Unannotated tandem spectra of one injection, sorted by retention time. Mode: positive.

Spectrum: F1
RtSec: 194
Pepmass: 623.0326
masses: [289.943, 331.953, 351.960, 393.971, 413.976, 415.972, 455.988, 457.982, 475.993, 477.989, 540.006, 541.008, 558.017, 623.032]
heights: [6, 12, 9, 23, 16, 13, 21, 7, 23, 39, 100, 11, 36, 95]

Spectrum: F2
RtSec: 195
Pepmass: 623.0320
masses: [289.943, 331.953, 351.959, 393.971, 413.976, 415.974, 455.987, 457.984, 475.994, 477.989, 540.007, 541.009, 558.017, 623.033]
heights: [7, 12, 9, 23, 14, 15, 21, 7, 25, 38, 100, 13, 35, 95]

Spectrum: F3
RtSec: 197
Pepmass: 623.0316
masses: [289.943, 331.953, 351.960, 393.970, 413.976, 415.972, 455.987, 457.983, 475.994, 477.990, 540.006, 541.008, 558.017, 623.033]
heights: [6, 10, 7, 20, 12, 14, 19, 6, 22, 34, 95, 12, 32, 100]

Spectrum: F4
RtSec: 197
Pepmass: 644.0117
masses: [130.092, 185.097, 221.087, 248.993, 539.993, 540.280, 582.015, 597.302, 602.025, 603.039, 639.959, 641.328, 642.324, 644.010]
heights: [11, 37, 15, 9, 12, 15, 9, 21, 100, 13, 10, 35, 23, 51]

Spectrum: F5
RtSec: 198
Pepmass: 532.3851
masses: [114.129, 115.128, 261.194, 289.191, 290.197, 297.148, 315.157, 402.276, 403.279, 515.359]
heights: [100, 12, 15, 28, 6, 5, 5, 31, 9, 14]

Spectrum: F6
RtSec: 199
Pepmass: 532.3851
masses: [114.129, 115.133, 210.146, 261.198, 289.191, 290.193, 357.215, 402.272, 403.282, 515.354]
heights: [100, 10, 5, 12, 35, 9, 6, 35, 7, 8]

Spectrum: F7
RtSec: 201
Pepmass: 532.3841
masses: [114.129, 210.148, 261.198, 289.190, 357.214, 374.281, 402.275, 403.275, 515.358]
heights: [100, 4, 10, 44, 6, 5, 34, 8, 7]

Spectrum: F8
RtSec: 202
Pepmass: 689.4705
masses: [114.129, 115.132, 175.120, 185.104, 210.149, 261.196, 288.202, 289.191, 357.215, 402.274, 403.276, 515.360, 516.360, 689.471]
heights: [44, 3, 8, 6, 3, 8, 6, 17, 3, 32, 7, 20, 6, 100]

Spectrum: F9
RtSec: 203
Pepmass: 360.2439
masses: [100.113, 114.128, 115.132, 136.076, 175.120, 185.105, 249.161, 250.165, 277.153, 285.193, 302.221]
heights: [29, 100, 10, 29, 18, 18, 20, 5, 6, 4, 9]

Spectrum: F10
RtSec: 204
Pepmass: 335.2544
masses: [100.114, 114.129, 115.131, 175.120, 185.104, 199.180, 227.175, 285.191, 302.220]
heights: [38, 100, 6, 19, 11, 16, 6, 8, 8]

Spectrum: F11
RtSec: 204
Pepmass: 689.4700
masses: [114.129, 115.133, 175.119, 185.104, 210.147, 261.195, 288.203, 289.191, 357.218, 402.273, 403.278, 515.360, 516.359, 689.470]
heights: [51, 3, 12, 6, 3, 7, 6, 17, 3, 34, 7, 25, 7, 100]

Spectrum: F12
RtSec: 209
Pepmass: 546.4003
masses: [100.113, 114.129, 115.132, 224.163, 261.196, 289.191, 290.194, 402.274, 403.280, 529.375]
heights: [5, 100, 8, 7, 17, 40, 11, 36, 9, 10]

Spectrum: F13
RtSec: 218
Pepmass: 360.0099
masses: [100.114, 114.129, 120.083, 128.106, 128.145, 129.146, 175.118, 176.119, 185.105, 233.164, 261.162, 285.192, 302.213]
heights: [36, 19, 13, 4, 100, 8, 28, 4, 16, 20, 8, 10, 7]

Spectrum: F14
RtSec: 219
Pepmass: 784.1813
masses: [185.098, 186.100, 555.088, 681.121, 740.192, 741.194, 742.191, 784.183]
heights: [100, 8, 4, 8, 63, 28, 9, 10]

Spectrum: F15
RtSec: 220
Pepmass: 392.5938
masses: [126.025, 127.031, 185.098, 186.101, 229.053, 258.053, 277.155, 300.063]
heights: [9, 4, 100, 7, 5, 7, 9, 19]

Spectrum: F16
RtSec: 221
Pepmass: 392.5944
masses: [114.127, 126.025, 127.032, 170.076, 180.105, 181.098, 185.097, 186.102, 196.056, 229.044, 257.051, 258.055, 277.148, 300.060]
heights: [5, 16, 4, 8, 6, 4, 100, 6, 5, 5, 4, 13, 6, 12]

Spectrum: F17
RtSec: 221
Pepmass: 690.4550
masses: [114.129, 115.132, 227.176, 261.197, 272.157, 289.192, 290.193, 357.215, 402.274, 403.277, 515.358, 516.361, 517.361, 690.454]
heights: [93, 7, 6, 18, 5, 56, 12, 9, 100, 26, 96, 29, 5, 8]

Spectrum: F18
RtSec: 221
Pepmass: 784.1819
masses: [170.073, 184.087, 185.099, 186.103, 622.037, 683.122, 740.194, 741.196, 742.196, 784.183]
heights: [5, 6, 100, 11, 5, 4, 63, 20, 11, 19]

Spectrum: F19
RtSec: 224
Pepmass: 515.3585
masses: [114.130, 141.029, 163.042, 177.065, 178.063, 188.059, 205.061, 206.066, 231.014, 234.063, 263.102, 287.043, 289.038, 424.101]
heights: [8, 7, 8, 13, 80, 8, 21, 8, 100, 26, 10, 95, 14, 24]

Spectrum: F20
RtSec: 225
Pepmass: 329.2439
masses: [100.113, 112.087, 114.129, 115.132, 120.081, 128.084, 145.054, 202.108, 233.168, 261.197, 289.187]
heights: [14, 11, 100, 10, 5, 5, 4, 13, 12, 5, 13]

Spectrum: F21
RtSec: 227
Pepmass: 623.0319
masses: [289.943, 331.953, 351.960, 393.970, 413.976, 415.974, 455.988, 457.982, 475.993, 477.988, 540.006, 541.009, 558.017, 623.032]
heights: [6, 10, 8, 18, 13, 13, 19, 5, 20, 40, 99, 13, 31, 100]

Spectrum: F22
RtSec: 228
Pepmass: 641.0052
masses: [109.067, 136.078, 213.122, 220.054, 281.053, 453.040, 529.372, 540.004, 601.960, 602.023, 603.043, 611.610, 622.030, 641.006]
heights: [6, 8, 7, 8, 6, 7, 7, 9, 7, 100, 9, 6, 7, 10]

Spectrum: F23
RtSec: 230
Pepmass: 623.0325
masses: [289.943, 331.954, 351.959, 393.970, 413.977, 415.972, 455.986, 457.983, 475.993, 477.989, 540.006, 541.010, 558.017, 623.031]
heights: [6, 13, 9, 20, 15, 17, 20, 6, 24, 40, 100, 11, 35, 96]

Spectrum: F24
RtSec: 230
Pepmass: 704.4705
masses: [114.129, 224.166, 241.191, 261.196, 289.190, 290.195, 303.202, 371.233, 402.274, 403.277, 529.375, 530.379, 531.385, 704.473]
heights: [71, 5, 6, 15, 46, 10, 10, 5, 100, 23, 72, 24, 5, 7]

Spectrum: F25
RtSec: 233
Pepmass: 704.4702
masses: [100.113, 114.129, 115.132, 224.166, 241.191, 261.195, 289.191, 290.194, 303.202, 371.229, 402.274, 403.278, 529.374, 530.378]
heights: [6, 95, 5, 7, 7, 16, 51, 9, 12, 6, 100, 26, 73, 24]

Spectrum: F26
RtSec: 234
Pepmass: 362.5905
masses: [100.114, 114.129, 115.133, 120.081, 175.120, 185.099, 219.100, 225.170, 233.165, 267.180, 271.171, 289.193, 298.195, 337.201]
heights: [16, 100, 11, 36, 30, 8, 7, 11, 12, 8, 9, 12, 9, 8]

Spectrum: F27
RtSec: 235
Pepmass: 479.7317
masses: [110.072, 114.130, 159.113, 160.115, 188.070, 209.137, 269.107, 304.143, 305.145, 327.115, 332.140, 333.146, 344.134, 431.201]
heights: [24, 9, 100, 13, 10, 9, 14, 14, 9, 8, 28, 7, 15, 17]

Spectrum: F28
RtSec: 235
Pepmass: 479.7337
masses: [110.073, 114.093, 114.130, 157.072, 159.114, 161.116, 188.070, 269.110, 298.133, 304.145, 332.139, 342.156, 343.166, 344.140]
heights: [29, 17, 16, 6, 100, 7, 11, 7, 7, 23, 27, 14, 6, 8]

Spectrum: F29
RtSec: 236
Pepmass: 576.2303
masses: [100.112, 114.130, 159.003, 167.078, 175.116, 178.050, 202.045, 217.070, 218.077, 219.063, 261.054, 262.064, 291.149, 335.155]
heights: [10, 13, 11, 7, 12, 8, 7, 100, 37, 37, 18, 16, 7, 7]

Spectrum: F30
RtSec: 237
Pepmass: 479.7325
masses: [100.114, 110.072, 114.125, 120.084, 159.113, 187.110, 188.073, 237.140, 304.143, 305.146, 317.131, 327.116, 332.139, 431.203]
heights: [11, 49, 27, 12, 100, 10, 18, 10, 42, 11, 12, 13, 48, 10]

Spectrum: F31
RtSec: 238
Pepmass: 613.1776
masses: [120.045, 130.052, 136.041, 137.044, 164.035, 182.045, 185.072, 186.055, 203.081, 204.066, 210.039, 249.087, 283.075, 329.074]
heights: [60, 22, 100, 10, 50, 32, 32, 50, 13, 35, 24, 24, 10, 17]

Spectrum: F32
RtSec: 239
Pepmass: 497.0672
masses: [114.131, 133.020, 145.058, 170.059, 179.066, 198.034, 216.116, 231.016, 232.013, 233.011, 233.166, 245.119, 267.054, 388.258]
heights: [18, 6, 6, 7, 6, 7, 6, 100, 8, 8, 11, 8, 14, 8]

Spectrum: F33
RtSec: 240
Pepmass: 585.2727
masses: [114.129, 115.132, 213.124, 233.165, 234.111, 262.107, 289.184, 303.118, 305.135, 306.143, 374.243, 548.358, 549.359, 558.026]
heights: [100, 8, 67, 6, 15, 20, 5, 5, 57, 5, 17, 25, 9, 8]

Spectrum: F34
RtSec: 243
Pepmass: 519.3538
masses: [100.115, 101.121, 114.130, 132.102, 148.073, 233.162, 245.186, 247.179, 248.179, 275.177, 276.178, 388.259, 389.257, 517.301]
heights: [100, 10, 8, 21, 7, 17, 22, 56, 12, 67, 12, 20, 6, 7]

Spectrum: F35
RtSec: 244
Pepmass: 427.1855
masses: [241.196, 268.096, 269.099, 287.201]
heights: [4, 100, 13, 10]

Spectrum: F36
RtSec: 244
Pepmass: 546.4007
masses: [100.114, 114.128, 115.133, 224.164, 261.197, 289.190, 290.194, 371.229, 374.283, 402.273, 403.273, 529.372]
heights: [6, 100, 8, 8, 11, 35, 6, 7, 4, 36, 8, 12]

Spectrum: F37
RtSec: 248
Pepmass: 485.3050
masses: [114.128, 115.133, 175.119, 185.102, 203.070, 221.081, 233.165, 245.119, 261.159, 263.125, 288.202, 374.243, 375.243, 455.251]
heights: [100, 12, 9, 6, 6, 22, 13, 10, 5, 6, 9, 18, 5, 5]

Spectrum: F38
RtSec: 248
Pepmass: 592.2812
masses: [100.113, 114.129, 115.133, 126.134, 147.057, 175.122, 263.133, 302.220, 382.174, 388.252, 529.365, 562.372, 563.362, 590.378]
heights: [16, 100, 7, 5, 5, 7, 6, 5, 5, 16, 7, 21, 6, 6]

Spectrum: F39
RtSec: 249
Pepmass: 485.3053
masses: [114.129, 115.131, 175.120, 185.100, 199.110, 203.070, 221.081, 233.164, 245.115, 261.165, 271.177, 288.207, 374.243, 455.245]
heights: [100, 8, 5, 6, 4, 6, 23, 17, 5, 6, 7, 5, 15, 6]

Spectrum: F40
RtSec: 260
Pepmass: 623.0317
masses: [289.943, 331.954, 351.962, 393.972, 413.977, 415.972, 455.987, 457.987, 475.996, 477.990, 540.008, 541.013, 558.019, 623.034]
heights: [6, 13, 8, 21, 13, 16, 18, 7, 25, 38, 100, 11, 32, 99]

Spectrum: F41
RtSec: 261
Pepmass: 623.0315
masses: [289.942, 331.953, 351.959, 393.970, 413.976, 415.971, 455.987, 457.982, 475.993, 477.990, 540.006, 541.008, 558.017, 623.032]
heights: [7, 11, 7, 21, 13, 14, 17, 5, 20, 35, 95, 10, 32, 100]

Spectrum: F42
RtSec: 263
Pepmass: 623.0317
masses: [289.943, 331.955, 351.961, 393.971, 413.977, 415.972, 455.987, 457.983, 475.994, 477.989, 540.006, 541.010, 558.017, 623.033]
heights: [7, 10, 8, 20, 14, 13, 18, 6, 21, 38, 97, 13, 33, 100]

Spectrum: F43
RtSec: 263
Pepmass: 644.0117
masses: [141.102, 169.099, 186.124, 214.117, 270.163, 298.154, 299.158, 302.151, 314.133, 353.228, 354.232, 486.204, 602.030, 644.005]
heights: [29, 25, 60, 28, 63, 41, 17, 48, 27, 100, 22, 18, 51, 33]

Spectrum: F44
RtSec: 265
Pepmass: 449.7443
masses: [157.079, 159.113, 160.118, 188.069, 205.094, 269.105, 270.161, 298.158, 299.158, 302.150, 353.145, 411.236, 441.184, 448.231]
heights: [10, 60, 11, 9, 9, 11, 100, 27, 13, 21, 17, 15, 13, 32]

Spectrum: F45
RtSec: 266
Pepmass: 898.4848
masses: [270.161, 271.159, 298.152, 302.149, 303.150, 411.236, 412.240, 415.234, 486.209, 712.384, 713.384, 714.391, 785.396, 898.482]
heights: [48, 17, 71, 86, 24, 72, 20, 22, 38, 100, 47, 13, 15, 34]

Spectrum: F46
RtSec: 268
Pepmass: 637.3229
masses: [229.154, 268.097, 269.100, 296.091, 297.093, 409.175]
heights: [4, 100, 16, 66, 15, 13]

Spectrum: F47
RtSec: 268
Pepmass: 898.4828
masses: [270.161, 298.154, 299.155, 302.149, 303.151, 411.238, 412.238, 415.230, 441.191, 486.212, 712.383, 713.383, 714.383, 898.484]
heights: [43, 65, 15, 75, 19, 100, 18, 16, 17, 38, 90, 26, 15, 28]

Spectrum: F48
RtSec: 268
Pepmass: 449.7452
masses: [114.093, 157.077, 159.114, 187.108, 188.071, 211.146, 270.159, 271.165, 298.154, 302.151, 344.135, 411.236, 441.192, 442.199]
heights: [10, 34, 66, 11, 21, 15, 100, 21, 50, 23, 10, 28, 22, 9]

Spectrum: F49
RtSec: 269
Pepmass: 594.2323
masses: [114.129, 147.079, 175.074, 199.116, 203.070, 217.117, 221.081, 222.085, 235.134, 245.115, 263.129, 268.096, 269.099, 281.141]
heights: [12, 11, 10, 14, 44, 15, 79, 9, 13, 52, 11, 100, 22, 13]

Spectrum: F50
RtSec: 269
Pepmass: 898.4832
masses: [270.158, 298.153, 299.158, 302.149, 411.238, 412.237, 415.234, 441.191, 486.217, 712.385, 713.387, 714.381, 870.485, 898.483]
heights: [34, 58, 13, 66, 100, 26, 22, 13, 34, 92, 61, 16, 13, 34]

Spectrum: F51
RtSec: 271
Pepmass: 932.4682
masses: [302.149, 303.152, 304.143, 332.139, 415.230, 441.186, 445.222, 446.226, 486.218, 746.368, 747.365, 748.377, 904.465, 932.468]
heights: [89, 16, 25, 81, 15, 21, 100, 18, 14, 89, 42, 19, 14, 38]

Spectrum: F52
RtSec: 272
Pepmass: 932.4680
masses: [302.147, 303.155, 304.145, 332.138, 415.235, 441.187, 445.222, 446.226, 486.215, 746.368, 747.376, 748.378, 904.481, 932.469]
heights: [80, 13, 16, 66, 15, 17, 100, 24, 15, 97, 47, 13, 12, 35]

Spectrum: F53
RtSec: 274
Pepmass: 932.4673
masses: [302.150, 303.152, 304.143, 332.141, 333.141, 344.143, 415.238, 441.189, 445.223, 446.225, 486.220, 746.366, 747.381, 932.480]
heights: [99, 14, 27, 60, 16, 11, 15, 17, 81, 16, 15, 100, 28, 23]

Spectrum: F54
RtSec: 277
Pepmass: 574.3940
masses: [114.126, 118.125, 211.144, 215.176, 216.175, 228.135, 229.144, 324.226, 341.218, 412.291, 440.286, 441.296, 525.341, 526.333]
heights: [18, 8, 10, 100, 9, 41, 8, 13, 18, 6, 35, 9, 15, 6]

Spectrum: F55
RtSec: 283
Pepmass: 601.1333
masses: [229.051, 258.051, 300.064, 301.063, 302.080, 514.080, 515.102, 557.107, 558.109, 559.132, 583.125, 599.123, 599.550, 601.136]
heights: [17, 57, 84, 17, 25, 10, 23, 76, 29, 10, 14, 16, 15, 100]

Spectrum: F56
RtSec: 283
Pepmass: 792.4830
masses: [114.129, 115.131, 244.140, 289.189, 298.151, 302.147, 402.271, 403.278, 411.235, 529.381, 530.382, 712.382, 713.382, 792.487]
heights: [100, 7, 6, 13, 7, 37, 19, 7, 7, 24, 10, 13, 16, 9]

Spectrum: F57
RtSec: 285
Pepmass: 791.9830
masses: [114.129, 115.133, 261.193, 289.190, 302.153, 402.277, 411.237, 412.243, 529.374, 530.385, 557.265, 558.273, 712.385, 713.383]
heights: [100, 16, 7, 11, 37, 18, 6, 7, 25, 5, 8, 6, 26, 9]

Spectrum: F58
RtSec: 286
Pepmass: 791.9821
masses: [114.128, 261.198, 289.191, 302.150, 303.152, 343.203, 402.272, 403.277, 411.236, 529.369, 530.375, 712.378, 713.383, 791.985]
heights: [100, 12, 15, 45, 15, 9, 51, 9, 22, 45, 12, 31, 25, 16]

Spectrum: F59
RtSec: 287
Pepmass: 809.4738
masses: [114.129, 115.133, 289.192, 302.151, 402.275, 412.226, 445.223, 529.372, 530.382, 531.382, 730.464, 746.361, 747.362, 809.477]
heights: [100, 20, 18, 30, 40, 8, 12, 51, 16, 13, 8, 28, 14, 11]

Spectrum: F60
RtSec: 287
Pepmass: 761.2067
masses: [148.043, 163.041, 178.063, 179.067, 203.072, 205.061, 217.124, 231.014, 232.018, 248.053, 251.067, 263.098, 531.196, 668.264]
heights: [7, 8, 100, 11, 8, 8, 11, 74, 10, 7, 48, 14, 13, 16]

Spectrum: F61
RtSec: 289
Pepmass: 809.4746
masses: [114.128, 115.135, 289.192, 302.150, 402.273, 403.283, 412.230, 445.223, 515.358, 525.315, 529.375, 530.375, 746.370, 809.471]
heights: [100, 8, 10, 28, 41, 8, 8, 8, 23, 11, 41, 7, 17, 8]

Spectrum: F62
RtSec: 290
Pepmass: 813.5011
masses: [114.129, 115.132, 221.080, 245.114, 263.126, 281.140, 289.190, 402.274, 403.280, 412.230, 515.360, 516.359, 525.316, 813.503]
heights: [100, 12, 13, 9, 7, 8, 21, 29, 15, 12, 31, 10, 11, 21]

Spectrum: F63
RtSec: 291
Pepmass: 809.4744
masses: [114.130, 213.130, 227.177, 262.200, 289.192, 302.151, 402.274, 412.235, 445.225, 515.356, 525.317, 529.370, 746.369, 747.367]
heights: [100, 14, 15, 14, 22, 25, 57, 18, 15, 83, 16, 29, 20, 17]

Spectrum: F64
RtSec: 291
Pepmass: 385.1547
masses: [102.020, 145.101, 163.048, 195.019, 202.106, 213.035, 268.086, 269.085, 295.145, 317.087, 337.147, 338.158, 339.164, 385.154]
heights: [7, 10, 10, 50, 7, 7, 10, 12, 12, 8, 18, 100, 18, 37]

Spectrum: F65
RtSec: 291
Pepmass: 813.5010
masses: [114.129, 221.081, 227.173, 263.124, 281.138, 289.189, 290.193, 402.275, 403.275, 412.237, 515.356, 516.364, 525.320, 813.502]
heights: [100, 12, 9, 6, 11, 41, 7, 45, 17, 12, 24, 8, 12, 16]

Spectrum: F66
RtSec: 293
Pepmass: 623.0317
masses: [289.944, 331.954, 351.961, 393.971, 413.977, 415.973, 455.987, 457.983, 475.994, 477.989, 540.006, 541.009, 558.016, 623.032]
heights: [7, 11, 9, 22, 15, 14, 20, 8, 25, 42, 100, 12, 34, 99]

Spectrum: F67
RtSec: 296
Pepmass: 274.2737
masses: [102.093, 106.085, 135.084, 163.031, 175.106, 205.083, 207.059, 220.063, 230.252, 235.156, 256.259, 257.113, 257.266, 274.273]
heights: [13, 7, 5, 5, 5, 5, 5, 5, 7, 6, 22, 5, 6, 100]

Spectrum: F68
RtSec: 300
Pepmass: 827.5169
masses: [114.128, 221.082, 241.189, 245.117, 261.193, 263.128, 281.137, 289.193, 337.150, 402.272, 426.250, 529.371, 539.333, 827.511]
heights: [100, 21, 15, 12, 18, 14, 26, 36, 14, 60, 21, 33, 12, 25]

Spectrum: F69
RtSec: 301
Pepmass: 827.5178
masses: [114.129, 115.130, 156.100, 221.080, 261.196, 281.142, 289.185, 302.148, 337.152, 402.270, 403.287, 529.377, 539.342, 827.511]
heights: [100, 13, 14, 11, 14, 11, 21, 12, 13, 52, 10, 26, 18, 18]

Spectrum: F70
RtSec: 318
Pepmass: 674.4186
masses: [186.070, 201.093, 202.100, 245.083, 246.087, 247.079]
heights: [6, 15, 5, 100, 16, 5]

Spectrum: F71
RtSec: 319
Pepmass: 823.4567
masses: [102.055, 128.071, 257.113, 258.114, 266.144, 284.159, 342.204, 369.212, 370.198, 371.199, 455.249, 456.252, 457.254]
heights: [5, 7, 100, 12, 5, 10, 14, 17, 70, 15, 44, 12, 4]

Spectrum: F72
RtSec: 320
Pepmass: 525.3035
masses: [101.073, 102.095, 128.073, 183.150, 211.143, 214.121, 215.141, 242.114, 257.114, 324.229, 341.185, 342.203, 370.194, 395.266]
heights: [15, 17, 20, 44, 71, 17, 14, 100, 58, 24, 20, 23, 40, 16]

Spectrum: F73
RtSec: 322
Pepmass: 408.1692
masses: [121.029, 149.060, 150.065, 167.071, 195.103, 217.084, 241.038, 259.049, 260.053, 287.080, 297.100, 315.110, 316.112]
heights: [23, 100, 10, 9, 6, 9, 6, 43, 5, 20, 11, 50, 4]

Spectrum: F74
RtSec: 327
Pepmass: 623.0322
masses: [289.943, 331.954, 351.958, 393.970, 413.976, 415.972, 455.987, 457.984, 475.992, 477.989, 540.005, 541.007, 558.017, 623.032]
heights: [7, 11, 9, 20, 15, 16, 18, 6, 21, 36, 100, 12, 31, 85]

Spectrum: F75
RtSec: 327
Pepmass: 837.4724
masses: [215.141, 242.157, 257.107, 271.129, 272.127, 284.160, 356.217, 371.222, 384.215, 385.214, 437.201, 455.253, 469.268, 470.266]
heights: [12, 8, 11, 100, 16, 11, 17, 9, 62, 22, 11, 8, 23, 15]

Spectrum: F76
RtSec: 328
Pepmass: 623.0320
masses: [289.942, 331.953, 351.958, 393.969, 413.977, 415.971, 455.988, 457.981, 475.993, 477.990, 540.006, 541.008, 558.016, 623.032]
heights: [6, 13, 9, 22, 15, 15, 20, 7, 27, 40, 100, 12, 34, 93]

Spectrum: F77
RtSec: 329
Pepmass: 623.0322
masses: [324.228, 331.953, 351.960, 393.970, 413.976, 415.972, 455.987, 457.986, 475.991, 477.989, 540.005, 541.008, 558.017, 623.032]
heights: [5, 11, 8, 19, 14, 13, 19, 6, 20, 38, 94, 12, 31, 100]

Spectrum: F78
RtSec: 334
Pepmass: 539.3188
masses: [142.088, 183.148, 197.127, 211.146, 242.114, 243.115, 256.129, 257.115, 271.127, 324.231, 327.206, 355.205, 384.211, 409.289]
heights: [23, 37, 11, 37, 100, 20, 22, 15, 48, 35, 11, 28, 24, 10]

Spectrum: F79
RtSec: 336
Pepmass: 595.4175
masses: [169.134, 183.149, 197.130, 201.159, 211.146, 215.173, 227.141, 271.126, 310.213, 311.217, 324.227, 340.226, 395.262, 593.841]
heights: [34, 21, 90, 49, 24, 27, 12, 13, 100, 31, 28, 13, 28, 12]

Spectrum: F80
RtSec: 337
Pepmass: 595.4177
masses: [169.137, 183.149, 197.129, 201.160, 211.144, 212.145, 215.178, 257.117, 271.131, 310.212, 311.217, 324.227, 395.263, 409.273]
heights: [10, 63, 63, 49, 100, 15, 11, 16, 13, 54, 18, 49, 38, 12]

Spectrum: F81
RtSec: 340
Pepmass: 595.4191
masses: [183.149, 184.154, 187.146, 197.132, 211.145, 212.147, 255.171, 310.213, 323.245, 324.229, 325.232, 340.256, 409.279, 410.281]
heights: [49, 5, 13, 9, 100, 14, 7, 10, 8, 76, 12, 7, 18, 7]

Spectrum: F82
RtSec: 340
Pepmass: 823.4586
masses: [142.088, 257.112, 268.165, 271.128, 342.200, 356.216, 369.211, 370.195, 371.200, 384.209, 385.214, 455.249, 456.251, 469.264]
heights: [14, 100, 17, 92, 21, 15, 14, 91, 18, 60, 14, 46, 15, 32]

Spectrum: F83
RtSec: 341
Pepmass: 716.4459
masses: [215.176, 243.096, 257.114, 271.130, 284.159, 324.231, 328.187, 356.180, 369.213, 370.197, 384.210, 409.282, 441.234, 455.250]
heights: [28, 47, 78, 41, 28, 29, 32, 67, 57, 100, 27, 57, 35, 71]

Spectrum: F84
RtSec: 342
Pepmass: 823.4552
masses: [142.089, 257.112, 271.128, 272.137, 284.157, 342.200, 356.182, 369.215, 370.198, 371.204, 384.208, 455.250, 456.252, 469.261]
heights: [12, 56, 100, 8, 29, 17, 8, 30, 98, 15, 15, 57, 20, 12]

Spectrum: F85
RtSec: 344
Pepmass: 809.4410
masses: [128.071, 257.113, 258.116, 284.160, 328.186, 356.181, 357.183, 369.212, 441.233, 442.236]
heights: [6, 78, 13, 14, 13, 100, 18, 17, 52, 12]

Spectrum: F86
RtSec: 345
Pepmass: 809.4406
masses: [128.070, 257.113, 258.116, 266.149, 284.158, 328.185, 356.180, 357.184, 369.211, 370.199, 441.233, 442.234, 455.248]
heights: [7, 100, 12, 5, 15, 15, 98, 20, 16, 8, 51, 9, 4]

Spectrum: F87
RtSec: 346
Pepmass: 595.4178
masses: [169.134, 183.149, 197.129, 198.132, 201.161, 211.144, 215.175, 310.211, 311.214, 324.227, 325.227, 395.262, 396.271, 409.282]
heights: [27, 27, 79, 11, 23, 61, 8, 100, 19, 38, 12, 39, 9, 11]

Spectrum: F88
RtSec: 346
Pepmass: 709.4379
masses: [201.159, 257.113, 258.118, 284.159, 310.212, 324.229, 356.179, 369.211, 370.198, 371.196, 395.264, 409.281, 441.233, 455.248]
heights: [30, 100, 12, 19, 20, 18, 47, 50, 57, 14, 27, 19, 35, 48]

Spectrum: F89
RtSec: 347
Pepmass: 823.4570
masses: [256.129, 257.115, 258.118, 270.143, 271.129, 284.160, 342.200, 369.213, 370.197, 371.203, 384.213, 454.266, 455.258, 456.254]
heights: [100, 73, 10, 8, 19, 13, 8, 98, 74, 15, 8, 52, 36, 8]

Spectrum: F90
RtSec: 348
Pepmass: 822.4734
masses: [128.071, 256.129, 257.114, 271.129, 284.160, 341.218, 342.202, 369.212, 370.200, 371.203, 384.211, 454.264, 455.252, 456.257]
heights: [9, 100, 47, 10, 13, 7, 8, 93, 48, 8, 6, 47, 32, 6]

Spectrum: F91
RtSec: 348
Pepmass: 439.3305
masses: [95.087, 147.118, 149.096, 161.108, 162.109, 279.233]
heights: [11, 4, 4, 100, 13, 9]

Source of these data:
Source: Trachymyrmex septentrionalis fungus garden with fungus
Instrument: maXis
Study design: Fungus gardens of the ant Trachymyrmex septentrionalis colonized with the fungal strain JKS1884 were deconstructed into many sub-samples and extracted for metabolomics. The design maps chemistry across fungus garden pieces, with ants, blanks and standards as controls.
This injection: material: fungus garden; strain: JKS1884; method: C18 reverse phase, ESI positive, maXis Q-TOF; extract: dichloromethane-methanol 2:1
Data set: 3D Trachymyrmex septentrionalis fungus garden colonized with JKS1884 - deconstruction
